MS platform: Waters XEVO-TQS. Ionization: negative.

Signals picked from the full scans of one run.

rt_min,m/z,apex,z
7.00,237.164,4.1e6,-
7.00,310.416,2.7e6,-
7.04,353.507,6.9e6,-
7.04,312.657,5.0e6,-
7.04,259.831,4.0e6,-
7.04,260.023,3.4e6,-
7.04,191.187,3.1e6,-
7.04,347.425,2.3e6,-
7.07,353.059,8.0e6,-
7.07,353.315,8.0e6,-
7.07,352.995,7.8e6,-
7.07,353.123,7.5e6,-
7.07,353.251,7.2e6,-
7.07,352.803,6.3e6,-
7.07,353.443,5.8e6,-
7.07,237.100,5.0e6,-
7.07,136.243,2.3e6,-
7.07,135.859,1.8e6,-
7.10,278.593,3.3e6,-
7.10,259.319,3.1e6,-
7.10,191.059,3.0e6,-
7.10,277.120,2.6e6,-
7.14,322.582,3.1e6,-
7.14,232.169,3.1e6,-
7.14,377.518,3.0e6,-
7.14,162.114,2.7e6,-
7.14,324.246,2.6e6,-
7.14,147.322,2.4e6,-
7.17,225.189,4.0e6,-
7.17,277.056,3.2e6,-
7.17,322.774,2.7e6,-
7.21,257.206,3.4e6,-
7.21,278.337,3.1e6,-
7.21,279.105,2.3e6,-
7.24,327.448,2.6e6,-
7.24,190.803,2.4e6,-
7.24,61.699,1.9e6,-
7.27,61.891,3.4e6,-
7.31,190.675,3.8e6,-
7.31,249.842,3.1e6,-
7.31,190.739,2.9e6,-
7.31,249.714,2.8e6,-
7.31,182.606,2.7e6,-
7.31,190.483,2.3e6,-
7.34,227.175,6.3e6,-
7.34,227.239,4.4e6,-
7.34,159.361,3.8e6,-
7.38,298.058,3.8e6,-
7.38,62.019,2.4e6,-
7.41,190.867,3.7e6,-
7.41,224.293,3.5e6,-
7.41,212.831,3.4e6,-
7.41,190.995,3.3e6,-
7.41,259.447,3.0e6,-
7.44,146.489,4.0e6,-
7.44,137.268,2.7e6,-
7.44,322.389,2.4e6,-
7.48,230.248,6.3e6,-
7.48,231.209,5.5e6,-
7.48,276.672,4.9e6,-
7.48,259.703,3.7e6,-
7.48,276.352,3.4e6,-
7.48,136.307,3.0e6,-
7.48,280.706,2.3e6,-
7.51,257.718,9.8e6,-
7.51,257.974,8.4e6,-
7.51,347.745,3.2e6,-
7.51,297.994,3.0e6,-
7.51,121.578,2.1e6,-
7.55,299.275,7.3e6,-
7.55,299.211,5.6e6,-
7.55,299.467,4.4e6,-
7.55,259.831,3.4e6,-
7.55,232.169,3.1e6,-
7.55,276.288,2.5e6,-
7.58,299.403,5.5e6,-
7.58,299.531,4.1e6,-
7.58,296.585,3.0e6,-
7.58,322.517,2.7e6,-
7.58,135.346,2.7e6,-
7.61,191.059,3.1e6,-
7.61,280.834,2.9e6,-
7.65,253.300,6.9e6,-
7.65,253.236,5.5e6,-
7.68,259.959,3.6e6,-
7.68,227.175,3.2e6,-
7.68,298.122,2.8e6,-
7.68,182.606,2.6e6,-
7.72,253.684,8.9e6,-
7.75,212.895,4.1e6,-
7.78,278.849,9.3e6,-
7.78,278.785,8.1e6,-
7.78,279.105,5.0e6,-
7.78,276.800,4.5e6,-
7.78,347.553,3.7e6,-
7.78,322.389,2.2e6,-
7.85,253.748,9.3e6,-
7.85,253.876,9.0e6,-
7.85,225.254,3.0e6,-
7.85,61.955,2.4e6,-
7.89,377.262,1.0e7,-
7.89,377.326,9.0e6,-
7.89,377.390,8.5e6,-
7.89,377.198,8.1e6,-
7.89,377.454,8.0e6,-
7.89,254.004,7.5e6,-
7.89,376.877,7.3e6,-
7.89,376.749,5.2e6,-
7.89,212.703,4.1e6,-
7.89,327.384,2.8e6,-
7.92,258.231,3.6e6,-
7.92,347.489,3.4e6,-
7.92,277.120,2.8e6,-
7.92,182.478,2.5e6,-
7.99,183.182,3.8e6,-
8.02,182.862,5.2e6,-
8.06,136.499,1.1e7,-
8.06,137.139,1.0e7,-
8.06,136.627,1.0e7,-
8.06,257.910,1.0e7,-
8.06,257.782,1.0e7,-
8.06,258.038,9.4e6,-
8.06,257.270,9.3e6,-
8.06,136.819,8.9e6,-
8.06,253.492,8.8e6,-
8.06,278.977,8.6e6,-
8.06,136.563,8.5e6,-
8.06,253.428,8.2e6,-
8.06,136.435,8.1e6,-
8.06,253.364,7.8e6,-
8.06,377.134,7.7e6,-
8.06,278.721,7.7e6,-
8.06,254.068,7.6e6,-
8.06,257.206,7.6e6,-
8.06,278.913,7.5e6,-
8.06,231.145,7.2e6,-
8.06,278.593,6.0e6,-
8.06,276.736,5.9e6,-
8.06,324.246,5.5e6,-
8.06,324.438,5.3e6,-
8.06,276.608,5.0e6,-
8.06,377.774,5.0e6,-
8.06,276.480,4.9e6,-
8.09,253.940,1.1e7,-
8.09,137.011,1.0e7,-
8.09,253.556,1.0e7,-
8.09,253.620,9.8e6,-
8.09,322.774,9.6e6,-
8.09,253.812,9.3e6,-
8.09,257.846,9.2e6,-
8.09,377.518,8.7e6,-
8.09,135.282,8.4e6,-
8.09,322.646,7.4e6,-
8.09,377.582,7.3e6,-
8.09,278.657,7.3e6,-
8.09,254.132,7.1e6,-
8.09,377.070,6.9e6,-
8.09,136.371,6.8e6,-
8.09,279.041,6.7e6,-
8.09,312.849,6.6e6,-
8.09,278.337,6.4e6,-
8.09,377.646,6.3e6,-
8.09,278.401,6.2e6,-
8.09,324.310,6.0e6,-
8.09,347.809,5.9e6,-
8.09,276.928,5.7e6,-
8.09,137.204,5.6e6,-
8.09,297.866,5.5e6,-
8.09,276.992,5.4e6,-
8.09,324.374,5.3e6,-
8.09,313.361,4.8e6,-
8.09,278.529,4.7e6,-
8.09,347.745,4.6e6,-
8.09,322.582,4.5e6,-
8.12,213.215,5.6e6,-
8.12,347.617,4.6e6,-
8.12,283.011,4.2e6,-
8.16,402.680,9.0e6,-
8.16,347.361,3.6e6,-
8.23,212.639,6.6e6,-
8.26,181.325,9.1e6,-
8.29,168.390,6.6e6,-
8.29,179.404,5.7e6,-
8.33,169.479,8.9e6,-
8.33,157.312,7.1e6,-
8.33,226.342,5.6e6,-
8.39,212.767,7.0e6,-
8.39,213.151,6.1e6,-
8.39,213.087,5.6e6,-
8.39,146.489,5.5e6,-
8.43,212.831,6.4e6,-
8.46,393.268,8.0e6,-
8.46,197.975,7.1e6,-
8.46,379.247,6.9e6,-
8.50,409.659,9.9e6,-
8.50,155.326,8.7e6,-
8.50,409.595,8.7e6,-
8.53,341.150,1.1e7,-
8.53,341.214,1.1e7,-
8.53,341.342,1.1e7,-
